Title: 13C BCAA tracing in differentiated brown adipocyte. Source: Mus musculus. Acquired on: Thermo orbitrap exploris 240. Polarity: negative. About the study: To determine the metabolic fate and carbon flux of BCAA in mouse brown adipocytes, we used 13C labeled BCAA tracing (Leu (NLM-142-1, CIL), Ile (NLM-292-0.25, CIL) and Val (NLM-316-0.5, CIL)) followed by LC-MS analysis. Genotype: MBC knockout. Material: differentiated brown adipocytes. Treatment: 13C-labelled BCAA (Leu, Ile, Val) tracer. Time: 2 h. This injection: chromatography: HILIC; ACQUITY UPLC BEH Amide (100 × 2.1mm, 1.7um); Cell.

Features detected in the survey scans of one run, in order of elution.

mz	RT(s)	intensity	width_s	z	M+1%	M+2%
236.9924	259	6.7e4	30	-	-	-
299.0065	260	8.3e4	19	-	-	-
283.0288	260	8.1e4	19	-	-	-
174.9925	260	6.9e4	23	-	-	-
204.0000	260	6.3e4	24	-	-	-
90.0276	262	2.2e5	3	-	-	-
349.0997	263	6.9e4	14	-	-	-
203.0742	264	4.9e5	2	-	-	-
119.9470	264	2.6e5	7	-	-	-
488.0917	264	1.3e5	8	1	33	-
133.0156	264	7.7e4	4	-	-	-
185.0125	264	6.7e4	7	-	-	-
313.0520	264	6.3e4	6	-	-	-
87.0088	264	7.4e5	6	-	-	-
203.0855	264	5.5e5	4	-	-	-
203.0865	264	4.2e5	4	-	-	-
288.9863	264	3.3e5	4	-	-	-
115.0208	264	2.9e5	6	-	-	-
307.0350	264	2.8e5	4	-	-	-
217.0120	264	2.4e5	5	-	-	-
244.0262	264	2.1e5	3	-	-	-
216.9903	264	2.1e5	4	-	-	-
188.0613	264	1.9e5	9	-	-	-
787.2840	264	1.3e5	4	-	-	-
243.9682	264	1.1e5	3	-	-	-
114.0242	264	7.8e4	6	-	-	-
96.0090	264	7.8e4	9	-	-	-
125.9003	264	7.5e4	28	-	-	-
211.0089	264	7.4e4	5	-	-	-
195.9331	264	6.7e4	51	-	-	-
331.0333	264	6.5e4	4	-	-	-
192.9983	264	6.4e4	6	-	-	-
189.0577	265	6.6e5	7	1	8	-
171.0275	265	5.0e5	9	-	-	-
71.0139	265	3.5e5	8	-	-	-
291.0575	265	2.8e5	4	-	-	-
224.0792	265	1.1e5	8	-	-	-
146.9831	265	1.0e5	8	-	-	-
202.9774	265	1.0e5	4	-	-	-
641.0909	265	8.8e4	13	-	-	-
389.0375	265	7.0e4	6	-	-	-
135.0271	265	7.0e4	4	-	-	-
512.3359	266	4.2e5	3	1	24	-
277.0244	266	2.3e5	8	1	19	-
261.0468	266	2.0e5	8	-	-	-
174.0021	266	2.0e5	9	-	-	-
202.0906	266	1.3e5	6	-	-	-
114.0197	266	1.2e5	8	-	-	-
222.9522	266	7.9e4	35	-	-	-
155.0099	267	1.1e5	3	-	-	-
213.0517	268	1.1e5	13	-	-	-
133.0315	268	8.1e4	10	-	-	-
234.0108	268	6.5e4	9	-	-	-
247.0137	269	2.4e5	10	-	-	-
117.0104	269	1.6e5	18	-	-	-
231.0361	270	1.6e5	14	1	14	-
179.0381	270	9.9e4	3	-	-	-
176.0023	271	6.8e4	6	-	-	-
216.9902	272	2.6e5	4	-	-	-
214.0156	272	2.3e5	6	-	-	-
189.9711	272	1.4e5	5	-	-	-
165.9815	272	1.2e5	5	-	-	-
244.0262	272	1.2e5	3	-	-	-
290.0019	272	1.2e5	6	-	-	-
127.0013	272	9.5e4	4	-	-	-
287.0144	272	8.4e4	2	-	-	-
119.9470	273	3.8e5	5	-	-	-
257.0340	273	1.1e5	3	-	-	-
274.0243	273	8.2e4	7	-	-	-
257.0435	274	5.3e5	5	1	9	28
92.9280	274	2.6e5	3	-	-	-
94.9251	274	1.4e5	3	-	-	-
163.8403	274	1.1e5	4	-	-	-
165.8374	274	1.1e5	4	-	-	-
168.8363	274	8.2e4	21	-	-	-
136.8918	274	6.8e4	3	-	-	-
524.2997	274	6.5e4	5	1	30	-
267.0758	274	6.4e4	3	-	-	-
156.0070	274	6.3e4	5	-	-	-
284.0625	275	5.9e5	7	1	9	-
189.0404	275	7.8e4	3	-	-	-
166.0146	275	6.9e4	60	-	-	-
119.9470	277	2.7e5	33	-	-	-
76.0396	277	1.8e5	4	-	-	-
205.0710	277	6.6e4	3	-	-	-
273.0665	278	8.2e4	5	-	-	-
336.0623	278	6.4e4	4	-	-	-
526.1657	279	3.0e5	7	1	29	-
124.9841	279	1.5e5	19	-	-	-
202.0739	279	1.1e5	16	-	-	-
251.0747	280	1.1e5	18	-	-	-
599.3212	280	1.0e5	5	1	37	-
170.8333	280	8.0e4	51	-	-	-
597.3051	281	2.1e5	5	1	36	-
585.3051	282	6.9e4	4	1	27	-
242.0784	283	2.5e5	4	1	11	-
283.0288	283	1.2e5	21	1	10	-
204.0000	283	6.9e4	22	-	-	-
571.2896	284	1.0e5	4	1	36	-
243.0623	285	1.4e5	4	-	-	-
219.9776	285	1.2e5	25	-	-	-
299.0065	286	1.4e5	22	-	-	-
569.2737	286	9.4e4	4	-	-	-
176.9811	286	7.4e4	16	-	-	-
192.9586	286	1.0e5	17	-	-	-
318.1045	287	7.8e4	7	-	-	-
88.0040	288	1.6e5	4	-	-	-
305.0564	290	3.2e5	14	-	-	-
368.0515	290	2.2e5	6	1	9	-
194.9060	290	1.6e5	6	-	-	-
143.9915	290	9.5e4	22	-	-	-
99.0064	291	1.1e5	15	-	-	-
181.0095	291	6.8e4	9	-	-	-
116.9725	292	8.8e4	25	-	-	-
117.0104	292	6.7e4	13	-	-	-
341.0833	296	9.2e4	8	-	-	-
87.0200	297	7.4e5	5	-	-	-
155.0018	297	6.9e5	18	-	-	-
163.0717	297	3.9e5	3	-	-	-
187.0420	297	3.9e5	6	-	-	-
209.9491	297	3.8e5	3	1	9	-
160.0616	297	2.7e5	3	-	-	-
190.0722	297	1.0e5	4	-	-	-
186.0456	297	1.0e5	4	-	-	-
180.0415	297	7.3e4	4	-	-	-
147.0452	297	6.8e5	4	1	9	-
246.0749	297	4.9e5	5	1	12	-
150.0157	297	2.2e5	6	-	-	-
273.0665	297	1.5e5	5	-	-	-
306.0836	297	1.5e5	7	1	14	18
103.0037	297	1.4e5	6	-	-	-
204.0641	297	1.3e5	6	-	-	-
351.1323	297	1.2e5	3	-	-	-
256.0941	297	1.1e5	5	-	-	-
275.0346	297	1.1e5	5	-	-	-
165.0691	297	1.0e5	4	-	-	-
222.0304	297	9.5e4	8	-	-	-
341.0323	297	9.1e4	6	-	-	-
122.9967	297	8.5e4	4	-	-	-
262.0488	297	8.1e4	6	-	-	-
260.0596	297	7.5e4	4	-	-	-
411.1411	297	7.2e4	4	-	-	-
204.0860	298	6.0e5	3	-	-	-
119.0350	298	4.1e5	88	-	-	-
123.9021	298	3.7e5	7	-	-	-
285.0859	298	3.4e5	4	-	-	-
261.0414	298	2.5e5	3	-	-	-
294.0404	298	2.4e5	5	-	-	-
330.1162	298	2.4e5	4	-	-	-
114.9363	298	2.0e5	24	-	-	-
322.0611	298	2.0e5	7	1	16	-
336.0623	298	1.7e5	5	-	-	-
213.0517	298	1.6e5	9	-	-	-
390.1433	298	1.6e5	3	-	-	-
288.0604	298	1.6e5	3	-	-	-
249.0493	298	1.2e5	7	-	-	-
254.1252	298	1.1e5	5	-	-	-
319.0899	298	1.0e5	5	-	-	-
170.1094	298	9.4e4	3	-	-	-
116.9345	298	9.2e4	13	-	-	-
195.0412	298	9.2e4	6	-	-	-
303.0968	298	9.0e4	3	-	-	-
357.0354	298	8.6e4	6	-	-	-
154.0891	298	8.5e4	4	-	-	-
301.0599	298	7.8e4	4	-	-	-
203.0774	298	6.8e4	4	-	-	-
276.0297	298	6.6e4	5	-	-	-
328.0783	298	6.6e4	7	-	-	-
359.1825	298	6.3e4	3	-	-	-
283.0785	299	4.8e5	6	1	10	-
256.0596	299	1.2e5	7	-	-	-
361.0715	299	6.9e4	3	-	-	-
404.0639	300	6.9e4	7	-	-	-
130.0873	302	6.7e5	3	-	-	-
201.0882	302	1.4e5	7	-	-	-
147.9466	302	7.3e4	24	-	-	-
383.1305	303	7.2e5	4	1	13	-
294.0970	303	5.1e5	5	-	-	-
130.0511	303	4.9e5	6	-	-	-
279.0836	303	4.8e5	3	-	-	-
123.9021	303	4.7e5	5	-	-	-
163.0716	303	3.9e5	3	-	-	-
209.9491	303	3.6e5	4	-	-	-
146.0459	303	3.4e5	3	-	-	-
285.0941	303	3.0e5	4	-	-	-
295.2044	303	3.0e5	4	-	-	-
356.1113	303	2.8e5	3	1	13	29
324.0510	303	2.8e5	5	1	14	-
232.0955	303	2.5e5	4	-	-	-
208.9347	303	2.1e5	4	-	-	-
371.1900	303	2.1e5	4	-	-	-
355.2123	303	1.9e5	4	-	-	-
125.9004	303	1.9e5	11	-	-	-
293.1761	303	1.8e5	8	1	23	-
137.1138	303	1.8e5	3	-	-	-
276.0659	303	1.8e5	5	-	-	-
132.8680	303	1.6e5	4	-	-	-
316.1712	303	1.6e5	4	-	-	-
258.0751	303	1.6e5	4	-	-	-
258.0557	303	1.5e5	12	-	-	-
86.0247	303	1.5e5	7	-	-	-
144.0303	303	1.5e5	4	-	-	-
194.0662	303	1.5e5	4	-	-	-
235.9537	303	1.4e5	6	-	-	-
274.1425	303	1.2e5	3	-	-	-
176.1000	303	1.2e5	4	-	-	-
125.8992	303	1.1e5	11	-	-	-
212.8348	303	1.0e5	4	-	-	-
170.8333	303	1.0e5	7	-	-	-
252.0646	303	9.9e4	3	-	-	-
318.0613	303	9.7e4	4	-	-	-
286.0506	303	9.2e4	6	-	-	-
210.9317	303	8.6e4	4	-	-	-
453.1937	303	8.4e4	4	-	-	-
270.0524	303	8.0e4	4	-	-	-
398.1233	303	8.0e4	5	-	-	-
134.8648	303	8.0e4	5	-	-	-
309.0434	303	7.7e4	4	-	-	-
380.1561	303	7.4e4	4	-	-	-
311.1784	303	7.4e4	3	-	-	-
323.1687	303	6.4e4	4	-	-	-
242.0519	304	8.9e5	7	1	8	-
136.1096	304	8.6e5	3	1	4	19
197.0430	304	7.5e5	33	-	-	-
308.0561	304	3.6e5	5	1	10	8
179.0561	304	3.4e5	13	1	8	-
278.1193	304	3.3e5	7	1	13	17
282.0846	304	3.2e5	4	-	-	-
136.1115	304	3.1e5	3	1	11	51
136.1108	304	2.9e5	4	1	12	55
136.1032	304	2.0e5	4	-	-	-
202.0703	304	1.9e5	5	-	-	-
137.1045	304	1.7e5	4	-	-	-
234.0845	304	1.6e5	5	-	-	-
371.0511	304	1.4e5	4	-	-	-
227.0674	304	1.3e5	5	-	-	-
300.1138	304	1.2e5	5	-	-	-
221.0851	304	1.1e5	6	-	-	-
321.0513	304	1.1e5	6	-	-	-
194.9061	304	1.0e5	7	-	-	-
345.0796	304	9.9e4	4	-	-	-
254.0747	304	9.4e4	6	-	-	-
168.8363	304	8.6e4	5	-	-	-
222.0983	304	7.6e4	4	-	-	-
377.2069	304	7.5e4	4	-	-	-
127.8974	304	6.5e4	13	-	-	-
153.0671	304	6.2e4	5	-	-	-
212.0905	304	6.2e4	5	-	-	-
161.0091	305	1.8e5	5	-	-	-
89.0255	305	6.7e4	4	-	-	-
303.0966	306	2.2e5	6	-	-	-
152.9959	306	7.9e4	3	-	-	-
305.0938	306	7.1e4	4	-	-	-
330.1158	306	7.5e5	4	-	-	-
160.0615	306	5.1e5	6	-	-	-
398.1666	307	2.6e5	4	1	12	-
158.9391	307	7.3e4	17	-	-	-
445.1998	308	8.3e5	3	1	22	-
276.0621	308	8.2e5	3	-	-	-
218.0964	308	6.8e5	4	-	-	-
218.1103	308	6.3e5	3	-	-	-
318.0289	308	6.1e5	4	1	10	-
134.8947	308	5.7e5	3	-	-	-
88.0403	308	5.6e5	3	-	-	-
332.0966	308	5.0e5	4	1	9	-
203.0743	308	3.8e5	4	-	-	-
278.0592	308	2.8e5	3	-	-	-
220.1103	308	2.5e5	4	-	-	-
376.0924	308	2.3e5	8	1	14	-
385.0726	308	2.2e5	9	-	-	-
96.9698	308	2.2e5	30	-	-	-
203.0867	308	2.1e5	10	-	-	-
136.8917	308	2.0e5	4	-	-	-
444.2036	308	1.9e5	3	-	-	-
364.1236	308	1.8e5	4	-	-	-
282.0967	308	1.6e5	8	-	-	-
435.1982	308	1.6e5	3	-	-	-
316.0807	308	1.5e5	8	-	-	-
202.0885	308	1.5e5	4	-	-	-
475.1701	308	1.5e5	3	-	-	-
517.1548	308	1.5e5	3	-	-	-
319.0551	308	1.4e5	4	-	-	-
292.0360	308	1.3e5	4	-	-	-
300.0943	308	1.1e5	8	-	-	-
221.1111	308	9.9e4	3	-	-	-
352.0476	308	9.8e4	3	-	-	-
306.1309	308	9.7e4	8	-	-	-
85.9996	308	9.2e4	103	-	-	-
535.1826	308	8.4e4	3	-	-	-
98.9669	308	8.2e4	3	-	-	-
298.0298	308	8.1e4	4	-	-	-
300.0280	308	6.7e4	5	-	-	-
360.1148	308	6.5e4	7	-	-	-
162.9824	309	2.7e5	84	-	-	-
358.0647	309	7.4e4	8	-	-	-
202.1097	309	6.7e4	5	-	-	-
201.0070	309	6.6e4	8	-	-	-
319.1149	309	6.4e4	8	-	-	-
75.0088	310	3.4e5	57	-	-	-
428.1772	310	2.7e5	8	-	-	-
382.1094	310	1.6e5	8	-	-	-
194.0458	310	7.9e4	11	-	-	-
245.0434	311	3.9e5	7	-	-	-
299.0064	311	1.5e5	7	-	-	-
247.0404	311	1.4e5	5	-	-	-
209.0667	311	1.2e5	7	-	-	-
88.0040	311	6.8e4	9	-	-	-
134.8947	312	3.8e5	3	-	-	-
187.0422	312	9.7e4	4	-	-	-
300.1067	313	8.9e5	9	1	12	-
445.1998	313	7.5e5	3	1	20	-
88.0404	313	6.1e5	4	-	-	-
203.0857	313	3.9e5	5	-	-	-
219.1008	313	3.6e5	3	-	-	-
321.0810	313	2.9e5	4	-	-	-
146.0822	313	2.0e5	3	-	-	-
244.0997	313	1.7e5	3	-	-	-
201.0708	313	1.3e5	4	-	-	-
480.1658	313	1.0e5	3	-	-	-
475.1698	313	8.1e4	3	-	-	-
155.0018	314	8.5e5	22	1	3	-
160.0615	314	6.3e5	4	1	8	-
203.0744	314	4.9e5	4	-	-	-
136.1038	314	3.2e5	3	-	-	-
182.0320	314	2.8e5	4	-	-	-
136.1029	314	2.2e5	4	-	-	-
136.1130	314	1.6e5	4	-	-	-
372.1773	314	1.4e5	3	-	-	-
379.1723	314	1.4e5	3	-	-	-
274.1426	314	1.1e5	3	-	-	-
194.0663	314	1.0e5	5	-	-	-
153.0670	314	1.0e5	4	-	-	-
316.0717	314	9.3e4	9	-	-	-
136.1147	314	7.4e4	5	-	-	-
294.0969	315	6.2e5	5	-	-	-
278.1193	315	4.9e5	6	-	-	-
136.1110	315	4.3e5	3	-	-	-
299.2285	315	4.3e5	3	-	-	-
216.0878	315	3.2e5	4	-	-	-
295.2043	315	2.6e5	3	-	-	-
371.1899	315	2.4e5	4	-	-	-
232.0954	315	2.2e5	4	-	-	-
234.0844	315	2.2e5	4	-	-	-
138.1118	315	2.1e5	5	-	-	-
355.2123	315	1.8e5	3	-	-	-
228.0839	315	1.8e5	3	-	-	-
376.0995	315	1.7e5	6	-	-	-
176.1000	315	1.4e5	4	-	-	-
221.0851	315	1.3e5	7	-	-	-
318.1045	315	1.2e5	4	-	-	-
134.1009	315	1.2e5	4	-	-	-
300.1138	315	1.1e5	5	-	-	-
275.0346	315	8.2e4	6	-	-	-
390.1608	315	8.1e4	3	-	-	-
134.0919	315	7.6e4	4	-	-	-
126.0561	315	7.2e4	13	-	-	-
453.1940	315	6.9e4	3	-	-	-
291.0855	315	6.8e4	3	-	-	-
218.1103	316	7.1e5	7	-	-	-
197.0430	316	5.5e5	19	1	6	-
242.0784	316	1.4e5	11	-	-	-
360.1218	316	1.2e5	8	-	-	-
116.9725	316	8.6e4	14	-	-	-
283.0785	317	2.3e5	6	-	-	-
256.0596	317	6.6e4	5	-	-	-
92.0345	317	1.1e5	4	-	-	-
192.9586	317	1.1e5	8	-	-	-
171.0275	317	7.7e4	4	-	-	-
254.0747	317	6.6e4	14	-	-	-
124.9841	319	5.3e5	4	-	-	-
279.0576	319	4.2e5	3	-	-	-
307.1124	319	2.9e5	4	-	-	-
184.0324	319	2.9e5	3	-	-	-
252.0386	319	2.3e5	4	-	-	-
351.1016	319	1.9e5	4	1	16	-
172.9579	319	1.8e5	60	-	-	-
357.0483	319	1.7e5	5	-	-	-
254.0356	319	1.5e5	3	-	-	-
157.0133	319	1.4e5	3	-	-	-
281.0546	319	1.3e5	3	-	-	-
99.0064	319	1.0e5	24	-	-	-
308.0480	319	1.0e5	7	-	-	-
330.0300	319	9.2e4	4	-	-	-
101.9809	319	7.2e4	4	-	-	-
97.0659	319	6.3e4	8	-	-	-
306.0766	320	3.5e5	4	-	-	-
335.0670	320	3.3e5	8	-	-	-
185.0126	320	2.5e5	4	-	-	-
354.0737	320	1.9e5	5	-	-	-
238.0834	320	1.8e5	5	-	-	-
259.0937	320	8.9e4	13	1	20	-
206.0024	322	9.2e4	4	-	-	-
285.0942	322	8.9e4	4	-	-	-
230.0469	322	3.4e5	4	-	-	-
233.0214	322	3.1e5	4	-	-	-
306.0332	322	2.6e5	4	1	8	-
290.0556	322	1.9e5	4	-	-	-
134.8947	322	1.1e5	11	-	-	-
388.0361	322	9.8e4	5	-	-	-
335.1212	322	8.3e4	2	-	-	-
